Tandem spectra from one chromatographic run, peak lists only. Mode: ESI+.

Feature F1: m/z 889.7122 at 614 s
237.2193   10; 239.2350   17; 245.2248   19; 263.2352   41; 265.2508   14; 311.2581   11; 313.2719   21; 319.2609   18; 337.2711   24; 339.2867   12; 525.4651   12; 573.4837   319; 575.4984   1000; 577.0639   13; 577.5143   49; 599.4983   571; 601.5133   352; 837.7253   23; 855.7386   104; 872.7480   29; 889.7226   53

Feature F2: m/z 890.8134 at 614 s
59.0625   8; 88.0775   5; 88.1127   155; 264.2661   8; 277.2166   9; 313.2757   6; 517.4222   5; 549.4849   12; 573.4860   42; 575.5010   217; 577.5182   136; 578.5206   12; 579.5312   198; 586.5986   12; 590.4901   13; 591.4983   12; 599.4983   105; 601.5173   43; 603.5309   31; 605.5424   19; 615.5009   11; 616.4988   14; 617.5039   9; 647.5062   6; 788.6158   8; 829.7180   8; 854.7276   7; 855.7120   6; 855.7462   11; 872.7320   8; 872.7617   19; 873.7473   45; 886.9346   9; 888.0043   12; 890.8064   1000

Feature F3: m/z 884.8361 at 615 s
261.2200   11; 262.2534   12; 264.2678   54; 269.2253   13; 287.2363   19; 299.2601   10; 313.2736   12; 339.2884   15; 537.4843   16; 561.4854   27; 563.5017   246; 575.5016   71; 580.8270   40; 581.8334   24; 584.5763   12; 585.4844   71; 586.5915   64; 587.5013   122; 589.5158   132; 591.5367   17; 597.4843   108; 599.5007   89; 601.5128   29; 603.5308   20; 611.5023   56; 612.8829   20; 613.5164   14; 613.8877   10; 621.4842   26; 625.5176   54; 849.7331   13; 866.8282   448; 867.7401   160; 877.7221   1000

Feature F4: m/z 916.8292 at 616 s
88.1131   168; 599.5030   5; 601.5156   17; 603.5319   57; 605.5471   222; 612.6068   7; 615.4966   9; 617.5096   8; 884.7718   11; 887.7755   97; 898.8568   5; 899.7633   43; 916.8231   1000

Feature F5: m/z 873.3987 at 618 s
239.2365   26; 243.2104   28; 245.2258   25; 261.2216   89; 262.2247   32; 263.2373   73; 264.2401   28; 265.2522   18; 313.2742   63; 314.2772   26; 317.2479   17; 319.2631   17; 337.2736   35; 338.2760   19; 339.2888   41; 340.2928   19; 549.4852   24; 550.4896   27; 573.4864   477; 574.4894   485; 575.4999   1000; 576.5032   806; 577.5164   485; 578.5197   479; 598.5852   17; 599.5002   922; 600.5039   810; 601.5182   209; 602.5197   287; 603.5325   22; 604.5368   35; 837.7280   23; 838.7341   140; 855.7424   167; 856.7422   768; 870.9678   75

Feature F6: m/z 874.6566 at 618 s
239.2372   12; 243.2109   14; 244.2147   12; 245.2253   13; 261.2214   38; 262.2240   33; 263.2359   40; 264.2397   26; 265.2504   15; 313.2728   31; 314.2763   26; 337.2724   15; 338.2766   11; 339.2869   23; 340.2925   17; 550.4895   15; 551.4958   14; 573.4871   126; 574.4908   361; 575.4984   664; 576.5052   1000; 577.5094   899; 578.5218   368; 579.5250   317; 599.5027   249; 600.5061   835; 601.5097   809; 602.5213   141; 603.5243   145; 604.5364   14; 605.5392   17; 838.7332   11; 839.7396   89; 856.7437   49; 857.7490   715; 871.9669   60

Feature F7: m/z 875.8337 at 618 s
261.2208   25; 262.2248   27; 263.2333   41; 264.2396   24; 314.2768   26; 573.4863   45; 574.4903   186; 575.4972   438; 576.5052   815; 577.5106   1000; 578.5156   749; 579.5247   317; 580.5287   183; 599.5023   86; 600.5063   420; 601.5107   807; 602.5150   614; 603.5252   126; 604.5292   90; 840.7419   67; 857.7479   64; 858.7532   605; 872.9780   40

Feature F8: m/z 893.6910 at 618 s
88.1120   27; 261.2209   15; 262.2235   14; 262.2529   15; 263.2361   11; 263.2514   16; 264.2399   16; 266.2559   15; 313.2717   15; 315.2864   17; 340.2914   11; 341.2935   16; 546.4822   12; 552.4918   18; 573.4849   26; 574.4907   113; 575.4988   290; 576.5035   485; 577.5086   713; 578.5133   688; 579.5248   198; 580.5291   156; 599.5054   49; 600.5061   210; 601.5093   619; 602.5133   504; 603.5233   69; 604.5303   79; 613.6116   21; 630.5468   10; 840.7341   24; 840.7589   29; 858.7497   214; 875.7025   14; 875.7768   798; 893.6995   1000

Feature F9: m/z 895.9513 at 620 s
88.1133   169; 89.1161   44; 116.1435   31; 239.2361   38; 263.2370   31; 311.2342   24; 313.2737   70; 339.2894   40; 535.4724   356; 537.4870   840; 547.4722   137; 549.4883   212; 551.5021   437; 561.4877   993; 563.5009   246; 575.5020   764; 577.5169   475; 578.5179   28; 579.5255   33; 580.5218   17; 589.5159   183; 591.5376   26; 592.8376   23; 597.4947   41; 598.6072   17; 599.5001   36; 601.5190   30; 603.5297   38; 623.4987   191; 651.5298   18; 817.7151   32; 834.6270   19; 834.7510   1000; 860.7087   17; 878.7304   31; 879.7394   81

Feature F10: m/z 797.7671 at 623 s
211.2051   11; 239.2366   18; 495.4399   121; 496.4439   131; 523.4713   808; 524.4759   1000; 551.5030   333; 552.5069   463; 579.5320   72; 580.5386   109

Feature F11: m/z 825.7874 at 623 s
211.2051   29; 239.2368   48; 265.2533   35; 313.2717   19; 521.4541   69; 523.4703   738; 524.4746   297; 525.4774   484; 526.4810   338; 549.4863   931; 550.4905   371; 551.4957   1000; 552.4983   657; 553.5084   135; 554.5121   106; 577.5173   648; 578.5218   173; 579.5256   381; 580.5281   340; 605.5491   50; 607.5551   18; 608.5638   30; 808.7381   31; 823.1337   27

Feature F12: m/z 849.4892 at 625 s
239.2361   32; 240.2397   12; 245.2246   11; 263.2359   37; 264.2393   16; 265.2517   16; 313.2728   33; 314.2766   16; 547.4691   31; 548.4728   47; 549.4843   602; 550.4869   638; 551.4993   568; 552.5019   620; 574.6599   19; 575.4987   1000; 576.5021   986; 577.5147   351; 578.5176   444; 603.5319   147; 604.5352   294; 814.7317   21; 832.7434   101; 847.0465   55

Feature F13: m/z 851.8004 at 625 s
239.2365   27; 548.4722   20; 549.4857   206; 550.4896   467; 551.4956   582; 552.5016   746; 553.5085   384; 554.5110   279; 575.5016   381; 576.5045   977; 577.5091   1000; 578.5139   987; 579.5233   193; 580.5266   157; 603.5326   45; 604.5359   124; 605.5388   95; 606.5417   89; 834.7500   58; 849.0464   30

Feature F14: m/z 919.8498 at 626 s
88.1130   144; 89.1156   14; 612.8816   23; 613.8908   424; 614.8948   1000; 615.8976   497; 616.8992   20; 906.7569   170; 919.8486   655

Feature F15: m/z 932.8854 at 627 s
60.0831   10; 74.0982   15; 88.1132   13; 102.1284   514; 203.1785   38; 265.2518   20; 269.2258   42; 287.2373   50; 295.2430   10; 313.2562   15; 337.2747   37; 339.2885   104; 341.3051   39; 551.4921   14; 575.5002   42; 577.5157   236; 601.5156   63; 601.6115   10; 603.5342   1000; 605.5458   19; 623.5033   142; 625.5173   535; 627.5339   168; 651.5356   212; 889.7576   26; 907.7695   132; 914.8953   11; 924.7986   367; 925.3109   12

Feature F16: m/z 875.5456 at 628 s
123.1174   12; 135.1176   12; 239.2368   30; 245.2269   25; 246.2294   12; 247.2419   12; 263.2373   89; 264.2406   36; 265.2529   46; 266.2562   19; 313.2739   46; 314.2770   21; 319.2628   16; 337.2738   16; 339.2896   38; 340.2923   20; 552.5043   13; 573.4858   26; 573.6641   11; 574.4894   40; 574.6668   18; 575.4996   958; 576.5034   857; 577.5142   841; 578.5183   790; 579.5311   15; 580.5333   16; 600.5939   26; 601.5151   990; 602.5190   1000; 603.5350   136; 604.5337   211; 840.7483   79; 857.7549   31; 858.7585   428; 872.9800   83

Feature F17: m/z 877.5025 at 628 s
263.2365   25; 264.2410   22; 265.2501   30; 575.4999   222; 576.5051   618; 577.5117   907; 578.5172   1000; 579.5245   576; 580.5280   358; 601.5164   200; 602.5209   579; 603.5256   707; 604.5291   537; 605.5386   47; 606.5428   32; 842.7544   24; 858.7527   15; 859.7652   27; 860.7667   170; 874.9762   31; 875.7818   17

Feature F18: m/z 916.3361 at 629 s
265.2529   6; 575.4985   6; 577.5145   7; 599.4993   24; 601.5146   132; 603.5300   102; 610.8714   55; 611.8786   559; 612.8853   525; 613.8912   205; 614.8937   21; 627.5298   13; 883.7667   12; 913.3998   9; 916.3362   1000

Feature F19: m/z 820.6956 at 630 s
184.0735   22; 239.2381   6; 509.4523   36; 521.4538   15; 523.4700   69; 537.4855   322; 547.4679   20; 551.5028   163; 565.5167   81; 575.5008   18; 593.5475   7; 603.5240   7; 803.6825   5; 810.5958   69; 810.7508   272; 820.6929   1000

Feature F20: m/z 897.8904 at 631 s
225.2180   11; 239.2375   27; 265.2529   22; 313.2748   11; 523.4694   18; 535.4712   42; 537.4869   687; 549.4844   166; 551.5020   219; 563.5015   1000; 565.5164   77; 576.4981   13; 577.5161   604; 591.5327   121; 819.7408   13; 836.7643   276; 880.7456   13

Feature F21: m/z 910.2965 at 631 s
265.2690   25; 535.4687   17; 537.4874   231; 549.4841   48; 551.5063   83; 563.5038   374; 565.5149   59; 576.4979   13; 577.5197   194; 591.5268   42; 598.5018   18; 598.5901   14; 599.4993   21; 600.5049   45; 600.5988   11; 601.5209   24; 603.5208   11; 604.8356   16; 605.8420   123; 606.8468   186; 607.8562   175; 608.8538   141; 609.8683   117; 610.8694   100; 611.8802   71; 612.8901   39; 613.8914   30; 617.6343   11; 630.6166   12; 637.5353   16; 836.7673   130; 897.7214   182; 897.7703   217; 897.8564   102; 898.7917   25; 910.3002   1000

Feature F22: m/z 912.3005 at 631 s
203.1796   13; 264.2683   56; 269.2274   16; 287.2372   22; 327.2886   15; 339.2895   15; 537.4857   15; 563.5005   24; 589.5173   26; 591.5332   243; 599.5049   14; 603.5353   16; 605.8413   30; 606.8455   54; 607.8519   171; 608.8581   199; 609.8641   188; 610.8696   134; 611.5065   12; 611.8751   93; 612.6003   13; 612.8811   51; 613.5162   57; 613.8895   21; 614.6200   63; 615.5320   12; 625.5193   67; 627.5328   13; 632.6299   15; 639.5315   17; 894.8631   370; 895.7682   60; 909.7831   12; 910.2994   159; 910.7751   48; 912.3120   1000

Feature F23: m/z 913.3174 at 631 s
203.1788   11; 264.2686   60; 265.2710   9; 269.2253   11; 287.2365   16; 327.2870   10; 339.2877   13; 589.5090   10; 591.5331   145; 592.5363   88; 599.5026   8; 603.5298   9; 607.8513   60; 608.8577   226; 609.8656   270; 610.8722   200; 611.8771   141; 612.6029   8; 612.8831   86; 613.5175   37; 613.8893   31; 614.5228   22; 614.6217   50; 615.5316   11; 615.6260   31; 625.5168   40; 626.5189   25; 627.5394   9; 630.6111   10; 639.5325   9; 640.5391   8; 894.8619   214; 895.7718   21; 895.8619   233; 896.7736   33; 913.3196   1000

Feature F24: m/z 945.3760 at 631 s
88.1136   1000; 89.1166   96; 264.2679   61; 591.5317   100; 592.5366   102; 608.8580   244; 609.8638   269; 610.8705   234; 611.8755   151; 612.8842   94; 613.5236   27; 613.8902   35; 614.5167   31; 614.6208   39; 615.6259   26; 626.5209   46; 894.8586   101; 895.8607   241; 912.3033   24; 912.8042   38; 913.3181   526; 913.8009   357; 945.3762   518

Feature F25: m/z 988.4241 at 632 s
88.1133   165; 905.7742   9; 906.7544   89; 945.8598   23; 984.7240   25; 984.7854   24; 984.8923   790; 985.4147   32; 988.4274   1000

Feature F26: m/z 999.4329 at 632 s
88.1132   107; 102.1280   45; 116.1439   89; 117.1466   13; 677.5792   20; 894.8340   18; 894.8649   67; 901.8712   12; 905.7493   15; 906.7565   154; 912.8741   26; 939.7473   11; 984.8900   172; 985.2874   19; 987.4062   14; 987.9496   17; 988.4258   1000; 988.7380   22; 988.7708   46; 988.8433   72; 988.8950   38; 988.9765   56; 999.4194   215

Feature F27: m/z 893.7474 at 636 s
59.0628   28; 263.2340   21; 265.2538   19; 319.2642   14; 327.2864   14; 339.2881   12; 549.4828   13; 551.5019   44; 563.4990   12; 565.5109   14; 575.4994   106; 577.5159   100; 587.4991   78; 589.5172   1000; 591.5324   812; 593.5414   11; 601.5160   746; 603.5295   241; 605.5433   22; 614.6249   16; 615.5314   152; 617.5449   15; 629.5438   20; 833.7529   16; 853.7559   22; 870.8623   22; 871.7693   80; 888.7976   599; 889.7879   11; 893.7529   596

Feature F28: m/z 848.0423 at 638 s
247.2606   71; 263.2398   221; 547.4774   213; 549.4903   894; 550.4841   373; 551.4983   614; 574.4858   653; 575.5009   1000; 575.5329   55; 577.5115   811; 603.5334   502; 760.5957   251

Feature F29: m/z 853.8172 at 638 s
550.4895   26; 551.4977   125; 552.5045   340; 553.5085   553; 554.5114   391; 577.5171   100; 578.5208   508; 579.5246   1000; 580.5274   828; 581.5388   22; 582.5426   21; 607.5519   24; 608.5576   28; 836.7657   30; 851.0513   20

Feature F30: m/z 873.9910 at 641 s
135.1167   22; 184.0755   27; 245.2279   21; 261.2267   35; 263.2368   59; 313.2870   28; 369.3508   201; 385.3124   35; 397.3116   51; 425.3428   20; 451.3611   23; 521.4351   29; 551.4951   30; 552.5053   24; 573.4836   87; 574.4914   144; 574.5912   110; 575.5018   1000; 576.5095   619; 576.5994   52; 577.5170   740; 578.5206   106; 579.5483   54; 591.5421   25; 599.4980   180; 600.5043   341; 601.5179   798; 602.5215   137; 603.5312   509; 673.5263   29; 673.5900   931; 786.5926   42; 838.7357   46; 856.7502   264; 856.8535   82; 857.7677   96

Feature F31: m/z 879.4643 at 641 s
575.5011   27; 576.5057   93; 577.5131   290; 578.5207   679; 579.5255   1000; 580.5292   654; 581.5401   133; 582.5434   84; 603.5334   73; 604.5371   359; 605.5410   665; 606.5440   464; 607.5566   21; 862.7833   51; 876.9896   31

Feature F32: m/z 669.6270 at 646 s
135.1168   18; 136.1197   14; 147.1166   26; 148.1202   21; 149.1301   15; 150.1354   12; 161.1321   26; 162.1354   24; 163.1413   10; 175.1475   16; 176.1510   13; 217.1904   10; 234.2290   11; 243.2104   11; 244.2138   20; 245.2186   11; 258.2303   10; 259.2392   14; 260.2446   15; 288.2773   12; 369.3512   286; 370.3551   816; 371.3588   1000; 372.3619   440; 652.6016   10; 669.6274   631

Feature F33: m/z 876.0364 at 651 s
263.2349   18; 265.2517   24; 313.2734   20; 561.5238   123; 563.5388   292; 574.4872   17; 575.5020   415; 576.5050   668; 577.5164   1000; 578.5207   627; 579.5298   52; 587.5406   246; 589.5559   41; 601.5169   339; 602.5209   750; 603.5336   484; 604.5315   67; 605.5441   25; 843.7808   57; 858.7627   95; 858.8631   39; 859.7695   26; 860.7857   475

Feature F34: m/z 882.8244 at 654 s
239.2364   9; 551.5007   320; 552.5056   44; 553.5100   49; 577.5131   12; 578.5234   43; 579.5326   641; 580.5312   126; 581.5379   125; 582.5436   86; 583.5471   57; 606.5565   24; 607.5587   105; 608.5624   146; 609.5674   125; 852.8006   284; 879.9933   7; 882.8308   1000

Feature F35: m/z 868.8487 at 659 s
369.3513   40; 579.5341   263; 580.5377   917; 581.5406   1000; 866.0364   15

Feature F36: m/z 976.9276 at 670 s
88.1129   85; 265.2521   5; 549.4817   9; 577.5168   52; 579.5280   11; 605.5469   406; 607.5621   246; 633.5765   73; 635.5921   9; 661.6116   9; 906.8442   143; 958.7211   5; 973.7737   6; 976.9182   1000

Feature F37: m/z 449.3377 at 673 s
59.0628   253; 59.0797   38; 88.1130   11; 102.1300   63; 161.1295   25; 201.1687   35; 245.2499   31; 301.2882   26; 383.3305   1000; 383.3654   666

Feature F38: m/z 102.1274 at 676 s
57.0719   6; 58.0679   27; 59.9162   6; 60.0467   256; 60.0836   250; 74.0977   20; 102.1295   1000

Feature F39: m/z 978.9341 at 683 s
88.1123   19; 913.8174   1000; 978.9338   218

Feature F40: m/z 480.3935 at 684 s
88.1131   120; 89.1154   51; 121.0282   19; 149.0232   1000; 149.8628   10; 167.0345   41; 209.0804   30; 279.1590   43; 369.3522   17; 391.2861   130; 480.3965   63

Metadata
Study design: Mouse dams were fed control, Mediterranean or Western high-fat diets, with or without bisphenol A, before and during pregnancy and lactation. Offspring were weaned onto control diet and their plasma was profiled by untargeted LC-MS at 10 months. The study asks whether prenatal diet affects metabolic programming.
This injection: run type: pooled QC
Project: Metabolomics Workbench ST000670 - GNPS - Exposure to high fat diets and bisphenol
